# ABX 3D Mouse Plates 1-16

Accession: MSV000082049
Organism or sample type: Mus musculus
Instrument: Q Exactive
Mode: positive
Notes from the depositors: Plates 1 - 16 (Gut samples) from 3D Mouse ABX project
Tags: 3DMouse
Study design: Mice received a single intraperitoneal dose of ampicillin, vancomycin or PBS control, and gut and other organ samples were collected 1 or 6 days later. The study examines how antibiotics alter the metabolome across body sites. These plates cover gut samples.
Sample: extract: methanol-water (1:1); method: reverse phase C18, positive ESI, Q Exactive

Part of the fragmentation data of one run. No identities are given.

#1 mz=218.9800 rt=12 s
ProductMz	I(rel) %
84.9598	7
102.9703	1
134.9989	4
153.0096	2
162.9939	4
172.9779	2
190.9888	25
191.9897	2
200.9730	11
218.9840	100

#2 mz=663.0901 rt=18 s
ProductMz	I(rel) %
185.0422	7
203.0531	10
248.9434	4
347.0954	11
365.1059	100
366.1105	6
380.9836	5
527.1584	88
528.1599	6
543.1309	11

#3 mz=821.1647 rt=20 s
ProductMz	I(rel) %
196.9520	18
214.9631	58
226.9630	13
244.9734	18
256.9738	16
274.9836	9
298.9832	24
316.9934	74
335.0006	18
479.0467	100

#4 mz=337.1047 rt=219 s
ProductMz	I(rel) %
146.0601	100
174.0547	14
188.1481	6
337.1049	85

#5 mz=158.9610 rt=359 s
ProductMz	I(rel) %
55.9349	26
76.9332	39
94.9436	18
117.9596	100
125.9610	6
128.9508	20
135.9458	9
135.9702	47
146.9614	16
153.9561	10

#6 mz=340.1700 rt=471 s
ProductMz	I(rel) %
171.0115	19
172.9909	17
176.9857	39
185.0268	17
187.0066	29
191.0011	100
201.0217	19
205.0172	30
227.0376	26
241.0536	20

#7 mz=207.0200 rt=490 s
ProductMz	I(rel) %
84.9458	1
102.9565	1
115.9642	100
116.9723	6
133.9748	41
138.9802	2
142.9749	2
156.9909	6
165.9912	6
184.0018	11

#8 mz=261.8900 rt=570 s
ProductMz	I(rel) %
59.0496	73
83.0339	74
205.8456	100

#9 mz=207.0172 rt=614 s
ProductMz	I(rel) %
115.9642	100
116.9726	5
124.0868	2
133.9747	57
148.0871	3
156.9907	9
165.1140	6
165.9912	7
166.0980	1
184.0016	16

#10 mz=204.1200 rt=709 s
ProductMz	I(rel) %
71.9405	3
72.9374	8
90.9478	4
112.9669	14
113.9638	100
122.0715	3
130.9776	6
131.9744	53
154.9904	11
163.0983	2
